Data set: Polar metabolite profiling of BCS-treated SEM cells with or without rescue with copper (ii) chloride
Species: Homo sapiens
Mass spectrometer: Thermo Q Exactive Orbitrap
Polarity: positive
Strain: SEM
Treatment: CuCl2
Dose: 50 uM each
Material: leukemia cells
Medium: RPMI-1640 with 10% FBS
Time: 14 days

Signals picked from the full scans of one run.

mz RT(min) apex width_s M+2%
122.060 4.79 8.1e4 17 -
241.154 4.81 4.8e5 26 -
90.108 4.81 4.2e5 35 -
327.077 4.81 1.1e5 35 -
316.176 4.81 9.4e4 32 -
254.085 4.84 8.7e4 19 -
681.475 4.84 8.6e4 12 -
178.123 4.84 8.3e4 19 -
185.117 4.84 7.6e4 13 -
380.983 4.86 3.1e5 93 -
215.139 4.86 1.4e5 20 -
172.169 4.86 1.1e5 23 -
195.088 4.86 1.0e5 13 -
168.065 4.86 6.2e4 15 -
187.180 4.89 7.8e5 16 -
158.117 4.89 1.1e5 36 -
137.096 4.89 9.2e4 74 -
233.065 4.89 8.5e4 6 -
243.097 4.91 1.9e5 26 -
198.087 4.91 1.9e5 82 -
233.174 4.91 1.3e5 51 -
90.547 4.91 1.1e5 71 -
213.123 4.91 9.7e4 10 -
871.935 4.91 8.4e4 15 -
168.008 4.91 8.1e4 10 -
123.014 4.91 7.8e4 32 -
125.096 4.91 7.7e4 7 -
870.940 4.96 7.6e4 13 -
94.065 4.96 6.8e4 10 -
183.076 4.98 1.8e5 23 -
395.993 4.98 1.6e5 110 -
192.138 4.98 1.3e5 32 -
174.112 4.98 7.4e4 12 -
544.034 5.01 3.2e5 54 -
414.074 5.01 1.9e5 13 -
248.160 5.01 1.2e5 20 -
193.133 5.01 1.0e5 17 -
195.088 5.01 9.3e4 7 -
103.131 5.01 9.0e4 42 -
90.330 5.01 9.0e4 20 -
132.102 5.01 8.3e4 10 -
196.126 5.01 6.3e4 9 -
146.980 5.03 5.5e5 233 -
231.097 5.03 3.2e5 29 -
381.990 5.03 2.2e5 52 -
320.045 5.03 1.1e5 87 -
452.322 5.03 1.0e5 13 -
145.985 5.03 9.2e4 17 -
159.113 5.03 8.7e4 10 -
418.126 5.06 3.1e5 16 -
118.065 5.06 2.3e5 22 -
581.008 5.06 1.4e5 39 -
95.060 5.06 8.8e4 10 -
73.065 5.06 8.8e4 29 -
328.010 5.06 8.2e4 26 -
107.070 5.06 7.6e4 36 -
127.075 5.06 7.1e4 12 -
184.060 5.06 6.9e4 13 -
764.986 5.08 1.5e5 44 -
89.115 5.08 8.1e4 23 -
779.969 5.08 7.6e4 13 -
384.001 5.08 6.4e4 12 -
176.107 5.11 2.2e5 9 -
123.055 5.11 1.5e5 36 -
459.974 5.11 1.3e5 16 -
191.027 5.11 1.1e5 61 -
734.001 5.11 1.0e5 15 -
234.097 5.11 7.5e4 25 -
353.015 5.11 7.5e4 12 -
171.076 5.13 6.6e5 25 -
572.083 5.13 5.6e5 22 -
124.085 5.13 3.3e5 19 -
169.085 5.13 1.8e5 17 -
604.056 5.13 1.3e5 9 -
132.066 5.13 1.2e5 29 -
114.073 5.13 1.0e5 22 -
301.088 5.13 8.8e4 26 -
139.076 5.13 8.5e4 9 -
235.169 5.13 7.6e4 17 -
226.159 5.13 7.5e4 17 -
158.090 5.15 3.4e5 23 -
140.079 5.15 3.3e5 20 -
178.118 5.15 1.9e5 13 -
217.140 5.15 1.5e5 10 -
350.156 5.15 1.2e5 36 -
156.102 5.15 9.4e4 20 -
234.149 5.15 8.4e4 12 -
562.055 5.18 2.3e5 19 -
122.006 5.18 1.8e5 51 -
103.054 5.18 1.6e5 16 -
401.986 5.18 1.1e5 16 -
174.107 5.18 1.1e5 20 -
111.081 5.20 6.8e5 22 -
142.050 5.20 1.8e5 29 -
414.099 5.20 1.5e5 28 -
245.113 5.20 1.3e5 10 -
249.185 5.20 9.3e4 16 -
152.107 5.20 9.1e4 22 -
103.955 5.20 8.9e4 9 -
176.105 5.23 2.1e5 20 -
167.083 5.23 6.6e4 12 -
89.995 5.25 5.4e5 49 -
103.500 5.25 4.8e5 48 -
414.058 5.25 2.8e5 26 -
90.218 5.25 1.6e5 54 -
353.022 5.25 1.5e5 49 -
131.049 5.25 1.5e5 22 -
280.162 5.25 1.3e5 47 -
222.122 5.25 1.2e5 71 -
220.123 5.25 1.1e5 17 -
167.093 5.25 8.6e4 13 -
339.035 5.25 8.4e4 49 -
188.129 5.25 7.7e4 25 -
81.045 5.25 6.2e4 16 -
398.009 5.28 2.9e5 84 -
581.008 5.28 1.4e5 39 -
403.118 5.28 1.2e5 22 -
199.116 5.28 1.1e5 26 -
313.175 5.28 1.0e5 16 -
130.123 5.28 7.2e4 16 -
144.102 5.30 2.9e5 25 -
447.346 5.30 2.0e5 207 -
129.108 5.30 1.7e5 19 -
90.547 5.30 9.8e4 17 -
136.076 5.30 8.3e4 12 -
778.965 5.32 2.2e5 13 -
228.243 5.32 1.1e5 9 -
290.269 5.32 1.0e5 6 -
113.060 5.32 8.2e4 25 -
403.303 5.32 8.0e4 12 -
337.012 5.32 8.0e4 10 -
792.945 5.35 1.8e5 82 -
137.071 5.35 1.4e5 15 -
413.782 5.35 1.3e5 9 -
153.066 5.35 1.2e5 42 -
664.455 5.35 1.0e5 19 -
139.119 5.37 7.2e5 4 -
155.081 5.37 3.5e5 17 -
90.218 5.37 1.9e5 39 -
311.179 5.37 1.3e5 15 -
338.342 5.37 9.4e4 35 -
200.165 5.37 9.2e4 22 -
276.195 5.37 8.1e4 13 -
111.055 5.40 2.6e5 17 -
169.061 5.40 8.4e4 13 -
126.055 5.40 7.0e4 17 -
187.071 5.42 1.4e5 26 -
332.999 5.42 9.4e4 25 -
202.017 5.45 9.2e4 17 -
760.953 5.47 1.4e5 29 -
234.097 5.47 1.1e5 15 -
187.060 5.47 1.0e5 19 -
354.012 5.47 1.0e5 32 -
314.146 5.49 1.0e5 25 -
202.493 5.49 7.5e4 31 -
261.242 5.49 6.7e4 10 -
418.008 5.52 6.0e5 55 -
681.475 5.52 1.1e5 15 -
811.007 5.52 9.3e4 31 -
810.034 5.54 3.4e5 23 -
140.107 5.54 1.7e5 12 -
159.076 5.54 1.6e5 15 -
381.966 5.54 1.0e5 13 -
90.219 5.57 1.4e5 32 -
339.034 5.57 1.0e5 9 -
141.123 5.57 9.9e4 9 -
338.018 5.57 9.9e4 64 -
167.034 5.57 9.7e4 15 -
254.084 5.57 7.9e4 15 -
234.144 5.59 1.8e5 16 -
163.071 5.59 1.2e5 20 -
293.195 5.59 1.0e5 23 -
171.101 5.59 8.5e4 15 -
103.626 5.59 6.1e4 17 -
869.937 5.62 2.0e5 141 -
132.107 5.62 1.5e5 15 -
330.007 5.62 1.2e5 35 -
123.014 5.62 6.9e4 20 -
428.020 5.64 3.1e5 63 -
392.983 5.64 2.9e5 74 -
327.077 5.64 1.6e5 16 -
410.993 5.64 1.3e5 39 -
103.751 5.64 1.3e5 55 -
183.101 5.64 1.3e5 22 -
172.170 5.64 1.1e5 9 -
354.013 5.64 8.9e4 9 -
810.005 5.66 5.2e5 20 -
90.330 5.66 1.0e5 16 -
140.125 5.66 9.8e4 12 -
193.134 5.66 8.9e4 7 -
103.999 5.66 7.0e4 49 -
337.013 5.69 1.1e5 16 -
379.971 5.71 8.3e5 80 -
417.996 5.71 6.5e5 64 -
89.995 5.71 5.8e5 33 -
350.986 5.71 2.5e5 54 -
529.078 5.71 2.3e5 25 -
401.986 5.71 1.0e5 84 -
261.242 5.71 8.4e4 9 -
172.141 5.71 8.2e4 35 -
